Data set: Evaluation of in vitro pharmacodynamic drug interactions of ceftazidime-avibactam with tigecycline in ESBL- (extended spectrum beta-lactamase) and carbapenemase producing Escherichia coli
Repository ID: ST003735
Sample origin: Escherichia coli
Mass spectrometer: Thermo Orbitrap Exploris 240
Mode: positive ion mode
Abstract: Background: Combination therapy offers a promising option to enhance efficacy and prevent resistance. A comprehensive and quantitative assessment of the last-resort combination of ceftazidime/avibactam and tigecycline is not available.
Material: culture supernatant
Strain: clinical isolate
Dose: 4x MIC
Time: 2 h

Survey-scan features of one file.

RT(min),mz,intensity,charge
7.35,410.2029,1.7e6,1
7.35,428.2134,1.4e6,1
7.35,173.0918,1.3e6,-
7.35,385.2189,1.2e6,-
7.35,175.0897,8.6e5,-
7.35,274.1758,6.7e5,-
7.37,331.2083,1.1e6,-
7.37,225.1231,8.3e5,-
7.37,373.2077,7.3e5,-
7.37,353.1815,7.3e5,-
7.37,459.2440,5.5e5,-
7.38,409.1712,2.3e6,1
7.38,330.0593,2.0e6,-
7.38,357.2128,1.3e6,-
7.38,365.1814,5.9e5,-
7.38,458.1914,5.0e5,-
7.40,197.1282,2.9e6,1
7.40,471.2554,2.7e6,1
7.40,500.3546,9.3e5,-
7.40,506.3328,8.6e5,-
7.40,347.1709,5.5e5,-
7.40,499.2138,5.3e5,-
7.40,594.3118,5.0e5,-
7.42,401.2866,2.6e6,1
7.42,526.3226,2.0e6,1
7.42,404.1787,1.7e6,1
7.42,493.2373,1.2e6,-
7.42,242.1496,8.7e5,-
7.42,154.0860,8.1e5,-
7.42,272.1599,5.7e5,-
7.43,460.3122,5.2e6,1
7.43,371.2284,2.2e6,1
7.43,440.2133,1.3e6,-
7.43,454.3017,1.1e6,1
7.43,313.1212,1.0e6,-
7.43,387.1393,9.6e5,-
7.43,502.2864,8.8e5,-
7.43,612.3337,7.6e5,1
7.43,452.2131,6.0e5,-
7.45,312.1525,3.3e6,1
7.45,509.2112,2.3e6,1
7.45,299.0998,2.2e6,-
7.45,489.3023,2.0e6,-
7.45,143.0812,1.2e6,-
7.45,373.2805,7.6e5,-
7.45,570.3234,5.8e5,-
7.45,673.3539,5.2e5,-
7.46,581.3281,3.8e6,1
7.46,376.1264,2.1e6,-
7.46,74.0598,1.5e6,-
7.46,241.1155,1.1e6,-
7.46,271.1528,1.1e6,-
7.46,438.1742,7.1e5,-
7.46,565.2373,6.4e5,-
7.46,396.1637,6.3e5,-
7.46,425.1790,5.8e5,-
7.46,291.0738,5.5e5,-
7.48,183.1125,6.3e6,1
7.48,201.1231,6.1e6,1
7.48,452.1899,3.0e6,-
7.48,400.2073,1.9e6,1
7.48,219.1406,9.5e5,-
7.48,293.1624,7.6e5,-
7.48,650.2895,7.5e5,1
7.48,275.1385,5.4e5,-
7.49,513.1715,5.1e6,-
7.49,622.1637,2.7e6,-
7.49,366.0821,2.0e6,-
7.49,346.1967,1.9e6,1
7.49,265.0347,1.2e6,-
7.49,285.1011,1.0e6,1
7.51,345.1439,6.3e6,1
7.51,295.0451,6.1e6,1
7.51,188.1010,2.4e6,1
7.51,521.1167,9.3e5,-
7.51,171.0744,5.8e5,-
7.52,136.0754,6.4e6,1
7.52,323.0569,2.9e6,1
7.52,116.0692,1.4e6,-
7.52,433.2187,1.2e6,1
7.52,119.0489,8.4e5,-
7.52,490.1457,6.9e5,-
7.52,514.0745,6.3e5,-
7.52,257.1129,5.6e5,-
7.54,383.2001,1.8e6,-
7.54,333.0841,1.7e6,1
7.54,147.0438,1.6e6,1
7.54,123.0438,1.6e6,1
7.54,440.1658,1.4e6,1
7.54,284.1002,1.1e6,-
7.54,210.0637,1.1e6,-
7.54,62.0599,6.9e5,-
7.55,420.1525,4.2e6,1
7.55,382.1369,4.0e6,1
7.55,259.0920,1.9e6,1
7.55,555.1324,1.3e6,1
7.55,458.1081,1.1e6,1
7.55,517.1767,9.9e5,1
7.55,371.0401,7.5e5,-
7.55,297.0478,5.7e5,-
7.57,335.0036,4.4e6,1
7.57,372.9595,1.6e6,1
7.57,420.0928,7.2e5,1
7.57,593.0879,5.9e5,1
7.58,87.0438,1.1e6,-
7.58,122.9243,8.2e5,-
7.58,329.0295,5.2e5,-
7.60,104.0704,3.4e6,1
7.60,570.3233,1.5e6,1
7.60,86.0598,8.7e5,-
7.60,379.0065,5.7e5,-
7.60,608.2790,5.4e5,1
7.62,435.2707,6.0e6,1
7.62,407.2647,5.1e6,1
7.62,281.1005,4.2e6,1
7.62,239.1539,1.3e6,-
7.62,400.2005,1.1e6,-
7.62,445.2204,9.5e5,1
7.62,473.2265,9.3e5,1
7.62,439.2423,5.2e5,-
7.63,292.1166,2.1e6,-
7.63,265.0347,1.5e6,-
7.63,164.0914,1.0e6,-
7.63,244.2128,6.9e5,-
7.63,254.1608,6.6e5,-
7.63,146.0809,6.0e5,-
7.66,338.1706,6.0e5,-
7.68,411.2363,9.8e5,-
7.68,225.1707,7.1e5,-
7.68,327.0172,6.0e5,-
7.68,313.1631,5.5e5,-
7.69,233.1492,4.5e6,1
7.69,275.2073,3.5e6,1
7.69,509.2112,2.2e6,1
7.69,404.1690,1.2e6,1
7.69,592.2479,1.1e6,1
7.69,521.2475,6.7e5,-
7.69,371.2284,5.4e5,-
7.69,144.1016,5.0e5,-
7.71,289.0614,3.9e6,1
7.71,420.1525,2.2e6,1
7.71,328.1264,1.4e6,1
7.71,273.0875,7.5e5,-
7.71,471.2553,6.5e5,1
7.71,233.0951,6.0e5,-
7.72,366.2130,5.8e6,1
7.72,454.3016,2.1e6,1
7.72,303.2022,1.4e6,1
7.72,571.2645,1.3e6,1
7.72,427.2544,8.3e5,1
7.72,74.0598,6.6e5,-
7.72,190.0530,5.5e5,-
7.74,555.3853,1.6e6,1
7.74,500.3547,1.1e6,1
7.74,447.2443,1.1e6,1
7.74,740.3919,7.1e5,1
7.74,589.3655,5.1e5,1
7.75,225.0979,5.8e6,1
7.75,173.1282,3.0e6,1
7.75,290.1706,2.0e6,1
7.75,201.1231,1.8e6,1
7.75,400.2073,1.5e6,1
7.75,373.2076,7.2e5,-
7.77,215.1266,9.4e5,-
7.77,462.1976,8.2e5,-
7.78,300.2025,1.4e6,1
7.78,199.1074,1.3e6,1
7.78,143.0812,1.0e6,-
7.78,277.0848,9.5e5,-
7.80,272.1964,3.4e6,1
7.80,554.2919,1.6e6,-
7.80,173.0918,1.0e6,-
7.80,259.1529,8.7e5,-
7.82,246.1445,1.5e6,1
7.82,452.1898,1.1e6,1
7.83,570.3234,3.8e6,1
7.83,405.2127,3.2e6,1
7.83,359.2647,2.5e6,1
7.83,364.1973,1.6e6,1
7.83,129.1020,7.0e5,-
7.83,157.0969,5.4e5,-
7.85,341.1814,2.4e6,1
7.85,721.3861,6.4e5,-
7.85,424.2072,5.8e5,1
7.86,230.1496,4.4e6,1
7.86,302.1705,1.4e6,1
7.86,271.1528,5.5e5,-
7.88,222.0757,1.9e6,1
7.88,412.1820,7.4e5,-
7.89,483.2917,5.4e6,1
7.89,227.6545,7.1e5,2
7.91,428.2133,2.7e6,1
7.91,719.4169,8.9e5,1
7.91,213.1594,8.5e5,-
7.91,778.4073,7.2e5,1
7.91,398.1682,7.0e5,1
7.91,305.1338,6.9e5,1
7.91,148.0966,6.7e5,-
7.92,546.3124,1.1e6,1
7.92,143.1176,8.1e5,-
